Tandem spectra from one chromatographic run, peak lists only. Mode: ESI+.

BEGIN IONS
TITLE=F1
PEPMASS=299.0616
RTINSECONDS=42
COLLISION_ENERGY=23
299.0620 100
225.1277 93
228.9688 76
62.9911 52
281.0520 52
207.9101 51
96.1088 44
279.8459 42
END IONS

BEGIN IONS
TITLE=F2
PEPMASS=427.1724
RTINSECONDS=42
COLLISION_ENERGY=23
427.1724 100
56.0811 24
266.0985 22
401.1400 22
255.0588 21
END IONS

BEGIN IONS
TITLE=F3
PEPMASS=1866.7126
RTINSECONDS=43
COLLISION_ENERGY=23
228.9655 100
1425.1129 76
613.3577 75
1389.0754 67
687.4189 61
660.9241 59
862.7137 56
END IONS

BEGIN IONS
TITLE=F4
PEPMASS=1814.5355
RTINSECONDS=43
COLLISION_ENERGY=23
202.0891 100
228.9627 89
585.6736 62
963.7550 59
205.6136 58
410.3134 58
672.3173 56
151.0334 55
192.6624 55
833.0895 54
196.8175 52
END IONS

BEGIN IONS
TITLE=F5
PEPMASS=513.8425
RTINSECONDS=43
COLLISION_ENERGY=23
55.9191 100
510.9085 93
296.2193 81
296.9084 81
61.9896 80
451.9909 77
131.0468 77
180.2281 76
115.9894 74
279.7046 73
END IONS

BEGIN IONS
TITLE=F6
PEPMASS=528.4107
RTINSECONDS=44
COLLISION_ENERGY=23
202.0658 100
372.0113 60
512.9283 52
400.9508 49
126.1672 48
END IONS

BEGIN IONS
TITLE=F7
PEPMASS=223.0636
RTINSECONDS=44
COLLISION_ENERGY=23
223.0637 100
73.9909 14
65.8882 13
210.8113 13
194.0553 12
END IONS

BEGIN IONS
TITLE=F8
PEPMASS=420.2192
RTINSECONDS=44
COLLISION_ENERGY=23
228.9687 100
202.0659 25
202.0893 23
88.9783 19
53.0122 16
205.0040 14
98.1209 14
176.0939 14
121.0077 14
129.1161 13
244.7761 13
76.9035 13
133.0372 13
69.9545 13
END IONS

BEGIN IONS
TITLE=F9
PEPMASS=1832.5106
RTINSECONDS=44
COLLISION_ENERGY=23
202.0890 100
1478.9785 77
1313.2676 74
271.5562 70
322.2196 69
210.0222 67
382.9151 66
424.0097 65
255.5459 63
270.7829 62
507.4161 62
237.7029 60
END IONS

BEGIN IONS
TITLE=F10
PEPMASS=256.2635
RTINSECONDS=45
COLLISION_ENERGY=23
256.2632 100
END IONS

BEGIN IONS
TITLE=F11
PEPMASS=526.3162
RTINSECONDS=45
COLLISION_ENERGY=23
202.0892 100
228.9635 92
228.9761 52
140.1131 49
66.9809 44
117.8551 41
END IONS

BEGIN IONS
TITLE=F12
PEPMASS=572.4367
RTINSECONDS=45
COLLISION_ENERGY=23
228.9702 100
103.5107 83
155.0465 80
76.7244 69
157.6790 68
76.2442 67
64.6468 62
159.5192 62
146.3903 61
224.1167 61
286.5562 60
100.3491 59
END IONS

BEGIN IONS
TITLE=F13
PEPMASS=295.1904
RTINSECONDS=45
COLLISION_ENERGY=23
202.0777 100
228.9632 31
243.7269 24
61.9984 24
65.0715 20
76.0066 20
225.0683 19
END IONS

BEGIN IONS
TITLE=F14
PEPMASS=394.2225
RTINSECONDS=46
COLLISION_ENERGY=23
202.0779 100
181.9051 25
203.0836 24
242.3056 24
171.9412 23
54.9949 22
103.9381 22
144.0780 22
END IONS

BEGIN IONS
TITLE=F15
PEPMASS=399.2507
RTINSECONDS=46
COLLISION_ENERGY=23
202.0774 100
228.9721 20
107.8651 17
118.9146 15
355.3541 15
167.9811 15
END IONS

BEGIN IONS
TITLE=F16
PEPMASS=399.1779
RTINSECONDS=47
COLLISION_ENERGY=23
399.1777 100
202.0780 15
228.9645 3
264.7133 2
349.7704 2
292.3214 2
END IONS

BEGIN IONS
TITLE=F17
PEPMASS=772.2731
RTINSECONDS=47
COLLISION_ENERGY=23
202.0783 100
80.9479 27
228.9646 26
295.1054 21
491.4777 20
91.9479 20
518.0291 19
344.6703 19
199.7919 19
215.9283 19
203.0838 18
102.0643 17
145.8753 16
END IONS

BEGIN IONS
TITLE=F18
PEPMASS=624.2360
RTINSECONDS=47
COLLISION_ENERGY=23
202.0777 100
228.9680 32
85.9176 21
523.3288 20
404.7148 19
344.6981 19
73.9688 18
END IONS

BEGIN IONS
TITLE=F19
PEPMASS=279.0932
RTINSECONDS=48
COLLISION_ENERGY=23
279.0934 100
202.0783 15
228.9648 6
132.1004 3
202.0883 3
147.8627 3
201.0863 3
END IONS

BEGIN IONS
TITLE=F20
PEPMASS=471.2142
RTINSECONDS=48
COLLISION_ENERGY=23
202.0779 100
471.2138 81
228.9618 21
88.9783 18
203.0826 16
228.9743 16
276.6956 13
END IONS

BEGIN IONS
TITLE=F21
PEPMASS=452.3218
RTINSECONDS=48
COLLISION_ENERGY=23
202.0776 100
75.9932 17
52.9138 16
173.1696 14
END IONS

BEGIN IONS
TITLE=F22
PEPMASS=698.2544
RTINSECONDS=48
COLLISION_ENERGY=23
228.9593 100
239.0948 89
228.9736 86
295.1027 82
292.3509 51
504.7728 50
675.4734 47
369.1210 44
420.9080 42
END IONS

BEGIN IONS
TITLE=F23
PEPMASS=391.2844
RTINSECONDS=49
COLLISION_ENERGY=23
228.9594 100
88.9781 98
177.9751 93
52.0181 90
263.0946 86
71.0649 86
59.0650 83
181.8780 81
END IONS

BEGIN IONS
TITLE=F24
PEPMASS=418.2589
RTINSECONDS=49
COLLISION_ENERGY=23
228.9658 100
54.7691 58
159.5732 56
82.7201 50
96.9555 50
262.4493 49
87.0961 49
90.3909 45
52.6732 45
57.2133 44
105.6982 43
END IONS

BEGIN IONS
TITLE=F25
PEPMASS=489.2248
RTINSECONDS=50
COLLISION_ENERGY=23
489.2253 100
228.9693 8
92.9436 6
483.4516 6
194.8546 6
264.7457 5
61.9983 5
END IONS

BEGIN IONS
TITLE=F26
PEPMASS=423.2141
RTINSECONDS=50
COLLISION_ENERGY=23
423.2144 100
228.9628 11
386.0991 7
136.0302 6
143.1051 6
52.9434 6
228.9761 6
136.1578 5
155.1229 5
END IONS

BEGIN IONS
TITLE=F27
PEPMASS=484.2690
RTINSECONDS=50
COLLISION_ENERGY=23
484.2753 100
88.9782 45
228.9702 36
176.0143 31
373.6718 28
429.7715 27
181.1262 27
END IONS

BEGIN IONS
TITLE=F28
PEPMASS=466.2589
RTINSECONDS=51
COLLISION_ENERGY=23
202.0892 100
228.9709 73
335.9088 69
164.9908 58
190.1772 48
456.8319 48
80.9481 47
71.0935 45
122.8489 44
END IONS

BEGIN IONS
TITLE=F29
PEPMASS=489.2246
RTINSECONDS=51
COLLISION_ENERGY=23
154.9815 100
169.1875 92
53.9878 82
338.6874 81
337.9546 76
END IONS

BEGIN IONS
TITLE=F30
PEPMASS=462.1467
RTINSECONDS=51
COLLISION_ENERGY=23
228.9629 100
383.0451 75
385.4393 72
187.8478 65
323.0790 63
351.8559 63
245.9965 61
END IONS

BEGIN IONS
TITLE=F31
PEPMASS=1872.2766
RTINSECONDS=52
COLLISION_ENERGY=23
228.9650 100
202.0891 93
189.4732 61
1102.3206 58
1205.5707 58
433.0630 56
1401.5696 55
172.3330 54
403.1243 54
199.4303 53
249.3364 52
181.5368 51
219.9206 49
END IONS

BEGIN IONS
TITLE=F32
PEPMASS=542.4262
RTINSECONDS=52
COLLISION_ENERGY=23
202.0894 100
141.9348 66
364.9341 61
88.9785 59
133.9874 58
316.7931 54
162.1954 53
118.0643 53
152.9411 52
END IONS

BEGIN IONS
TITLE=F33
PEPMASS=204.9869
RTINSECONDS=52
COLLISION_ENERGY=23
204.9869 100
202.0891 16
88.9783 12
67.9990 9
63.0540 9
128.0541 8
END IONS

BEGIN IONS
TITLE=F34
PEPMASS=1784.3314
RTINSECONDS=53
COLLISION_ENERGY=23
202.0892 100
591.7556 65
1367.1815 64
359.7023 63
680.8621 62
152.0999 61
827.6766 59
1355.5961 58
202.7239 58
END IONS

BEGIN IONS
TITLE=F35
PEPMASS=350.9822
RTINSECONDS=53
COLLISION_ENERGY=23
228.9708 100
202.0893 96
228.9579 76
90.9767 70
243.0595 56
309.3796 54
260.1068 54
150.9418 48
73.9100 46
END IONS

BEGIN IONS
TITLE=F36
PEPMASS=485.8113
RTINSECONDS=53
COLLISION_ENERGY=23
228.9632 100
226.2802 59
324.7079 56
197.0346 55
426.3099 55
156.8255 53
END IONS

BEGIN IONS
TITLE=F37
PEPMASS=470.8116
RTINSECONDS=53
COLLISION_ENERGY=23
228.9653 100
350.2881 73
END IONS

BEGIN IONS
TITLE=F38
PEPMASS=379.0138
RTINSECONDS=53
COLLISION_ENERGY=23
228.9698 100
289.1421 86
246.8464 77
53.0220 77
311.0827 76
66.8856 65
END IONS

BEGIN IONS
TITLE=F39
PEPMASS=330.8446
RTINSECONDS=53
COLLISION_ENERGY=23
325.8873 100
53.9257 88
184.2001 82
END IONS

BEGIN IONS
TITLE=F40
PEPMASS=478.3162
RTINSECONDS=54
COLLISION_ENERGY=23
228.9652 100
239.1774 72
88.9782 68
139.8495 65
88.1158 65
105.8746 63
439.2812 59
END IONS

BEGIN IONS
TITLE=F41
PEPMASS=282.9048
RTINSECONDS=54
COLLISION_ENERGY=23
83.1100 100
118.0079 99
120.9595 96
106.1320 89
106.9693 78
END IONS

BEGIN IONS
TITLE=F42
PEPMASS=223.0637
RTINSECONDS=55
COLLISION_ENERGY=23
223.0634 100
86.4540 14
123.1970 14
109.6199 12
END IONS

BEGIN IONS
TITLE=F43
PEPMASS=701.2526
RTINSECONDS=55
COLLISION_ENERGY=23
523.6568 100
94.9364 83
151.3781 82
402.3727 81
84.6244 77
140.6717 76
END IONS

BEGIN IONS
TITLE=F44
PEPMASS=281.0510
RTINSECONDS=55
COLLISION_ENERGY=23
281.0522 100
280.9656 58
281.0993 41
281.1530 33
END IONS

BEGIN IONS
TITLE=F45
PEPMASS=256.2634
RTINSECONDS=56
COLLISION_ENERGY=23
256.2633 100
228.9654 1
END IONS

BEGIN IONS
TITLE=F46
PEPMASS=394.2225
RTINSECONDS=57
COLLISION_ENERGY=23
235.0020 100
218.8900 85
228.9684 85
380.7759 84
287.1433 75
52.0258 73
346.1885 72
END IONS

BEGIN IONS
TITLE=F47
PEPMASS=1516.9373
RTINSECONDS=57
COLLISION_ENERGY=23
228.9694 100
1180.5479 19
680.0414 18
1112.7889 17
1408.8118 16
624.3884 16
662.2750 16
791.3308 16
321.6812 15
166.4790 15
END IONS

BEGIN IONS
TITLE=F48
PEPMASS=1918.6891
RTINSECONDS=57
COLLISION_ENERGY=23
202.0891 100
335.0581 73
900.0082 70
241.7165 65
264.5864 63
1078.9410 63
228.9615 63
1381.1614 62
532.1127 61
734.2418 61
271.4202 58
211.8670 57
563.2146 56
777.8091 56
179.0663 56
201.8535 52
END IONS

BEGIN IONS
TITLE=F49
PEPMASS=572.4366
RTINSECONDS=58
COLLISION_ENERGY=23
202.0892 100
228.9629 62
92.0730 58
133.0856 54
260.1542 48
280.9553 48
308.0518 47
78.0130 45
END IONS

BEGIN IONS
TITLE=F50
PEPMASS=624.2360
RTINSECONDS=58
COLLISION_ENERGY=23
388.4056 100
247.7594 98
88.9780 91
262.1565 91
211.9427 89
392.8851 88
86.0042 84
294.0178 82
138.9645 82
195.1329 81
239.0955 81
79.9471 79
240.2157 78
END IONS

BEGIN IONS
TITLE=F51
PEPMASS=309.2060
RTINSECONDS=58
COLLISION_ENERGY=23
202.0659 100
250.4296 53
62.2850 52
72.6225 51
160.7215 48
79.6671 47
83.8305 46
203.2538 43
END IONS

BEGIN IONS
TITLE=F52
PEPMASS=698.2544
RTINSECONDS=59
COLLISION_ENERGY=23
369.1216 100
228.9629 85
295.1026 72
202.0893 62
221.0845 60
138.8553 47
107.9669 46
642.1746 46
153.0498 44
226.8813 43
625.7339 42
317.9769 41
386.8733 40
END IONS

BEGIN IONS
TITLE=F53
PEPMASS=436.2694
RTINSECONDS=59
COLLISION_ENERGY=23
228.9688 100
202.0893 89
135.8214 48
358.6671 47
88.9781 47
238.2872 46
182.1699 44
331.9992 43
77.0008 42
328.1079 40
END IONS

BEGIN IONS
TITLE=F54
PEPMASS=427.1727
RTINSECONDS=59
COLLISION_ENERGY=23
427.1721 100
318.7919 56
228.9677 49
202.0893 45
336.8030 32
88.9782 32
229.1134 27
105.0508 27
54.0566 26
221.0742 25
177.8727 25
67.8852 23
112.9790 22
58.0376 22
END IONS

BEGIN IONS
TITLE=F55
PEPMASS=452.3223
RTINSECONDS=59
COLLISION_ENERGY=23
202.0892 100
225.0690 55
280.9816 55
61.0690 50
248.1071 46
193.1978 46
END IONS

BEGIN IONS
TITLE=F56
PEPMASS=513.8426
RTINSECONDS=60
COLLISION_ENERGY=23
202.0893 100
228.9693 77
470.4210 62
393.4274 59
91.9660 58
278.0225 57
132.9076 55
160.8759 53
120.1177 51
END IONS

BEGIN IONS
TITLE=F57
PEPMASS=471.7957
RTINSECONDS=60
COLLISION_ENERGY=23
396.3059 100
249.2669 96
61.0624 94
62.9169 94
70.0950 89
END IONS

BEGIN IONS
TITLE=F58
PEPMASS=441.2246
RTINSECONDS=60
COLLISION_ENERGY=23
441.2245 100
202.0892 7
238.1138 5
275.7392 4
154.1499 4
50.0263 4
171.0721 3
134.8667 3
END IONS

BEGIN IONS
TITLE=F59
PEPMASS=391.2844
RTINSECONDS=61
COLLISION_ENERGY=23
228.9632 100
202.0892 87
98.0233 49
78.0731 46
END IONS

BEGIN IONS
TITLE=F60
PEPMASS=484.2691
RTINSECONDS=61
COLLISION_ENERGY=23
484.2752 100
228.9721 45
241.1089 38
96.8783 29
82.9690 28
81.8760 28
269.0068 26
END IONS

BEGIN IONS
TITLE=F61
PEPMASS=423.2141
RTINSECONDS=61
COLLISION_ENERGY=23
423.2141 100
202.0893 11
228.9722 10
228.9597 7
167.8155 6
52.0739 6
107.8696 6
343.1694 6
289.7661 5
312.0274 5
END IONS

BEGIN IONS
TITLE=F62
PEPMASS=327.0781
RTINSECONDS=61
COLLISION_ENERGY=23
202.0784 100
327.0789 64
228.9673 18
87.0144 16
322.2457 15
243.0250 15
114.1553 14
167.8181 13
END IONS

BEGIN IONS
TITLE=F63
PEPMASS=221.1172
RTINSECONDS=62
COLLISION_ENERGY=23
221.1172 100
202.0780 33
90.9769 16
203.0832 7
192.1927 5
68.0867 4
150.9221 4
END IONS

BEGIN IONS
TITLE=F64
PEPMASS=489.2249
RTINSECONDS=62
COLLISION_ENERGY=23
489.2255 100
202.0778 27
228.9658 8
203.0820 6
88.9784 5
54.0822 5
339.9376 5
418.9970 5
80.0257 5
121.0136 5
145.1027 4
END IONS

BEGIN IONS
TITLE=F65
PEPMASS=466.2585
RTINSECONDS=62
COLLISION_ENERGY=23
202.0777 100
203.0845 26
393.9959 21
73.0913 20
140.0657 19
195.0898 18
END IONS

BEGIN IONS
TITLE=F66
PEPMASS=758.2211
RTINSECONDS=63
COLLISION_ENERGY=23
299.0616 100
503.1070 59
429.0889 59
355.0703 40
415.0368 39
359.0280 35
281.0509 30
202.0782 18
221.0848 16
149.0451 16
239.0957 15
228.9648 12
225.0438 11
758.2182 10
341.0189 9
295.1040 8
167.0558 8
80.9480 6
END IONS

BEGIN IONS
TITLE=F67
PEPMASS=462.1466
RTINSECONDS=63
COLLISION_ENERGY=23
202.0780 100
228.9649 24
457.4571 20
65.9706 19
443.1706 17
END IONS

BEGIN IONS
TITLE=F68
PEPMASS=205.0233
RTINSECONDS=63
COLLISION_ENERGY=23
205.0231 100
88.9782 19
80.0038 9
145.0108 8
88.9752 8
END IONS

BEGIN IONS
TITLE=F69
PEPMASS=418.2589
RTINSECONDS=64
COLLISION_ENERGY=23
142.8553 100
72.2439 98
120.9049 97
71.4109 97
59.4656 94
213.4094 92
154.0610 89
END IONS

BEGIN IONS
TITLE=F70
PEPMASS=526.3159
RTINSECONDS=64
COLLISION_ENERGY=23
228.9657 100
60.8915 63
104.1181 63
270.9760 58
END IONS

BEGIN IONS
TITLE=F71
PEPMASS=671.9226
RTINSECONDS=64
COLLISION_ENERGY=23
70.7566 100
450.6049 93
435.7989 92
124.8026 90
465.1314 90
121.7862 86
79.0012 83
81.5032 79
150.2939 76
109.6274 74
END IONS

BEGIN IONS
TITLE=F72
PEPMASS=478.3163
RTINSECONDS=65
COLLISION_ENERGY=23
228.9674 100
105.0967 97
80.0962 96
258.8211 94
297.9243 93
268.2725 91
67.9944 84
END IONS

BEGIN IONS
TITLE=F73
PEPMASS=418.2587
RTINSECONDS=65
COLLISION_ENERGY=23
352.3881 100
170.0509 86
295.9948 82
207.8302 81
END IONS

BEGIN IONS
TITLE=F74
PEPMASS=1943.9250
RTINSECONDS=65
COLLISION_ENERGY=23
1549.7478 100
796.5014 99
1522.9875 98
302.9249 92
194.4172 91
151.7548 91
419.9718 90
373.5069 85
231.5885 84
END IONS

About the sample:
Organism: Homo sapiens
MS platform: Thermo Orbitrap Exploris 240
Time: 24 hours post infection
Strain: HFF-hTERT fibroblasts
Treatment: mock infection
Material: cultured fibroblast cells
Run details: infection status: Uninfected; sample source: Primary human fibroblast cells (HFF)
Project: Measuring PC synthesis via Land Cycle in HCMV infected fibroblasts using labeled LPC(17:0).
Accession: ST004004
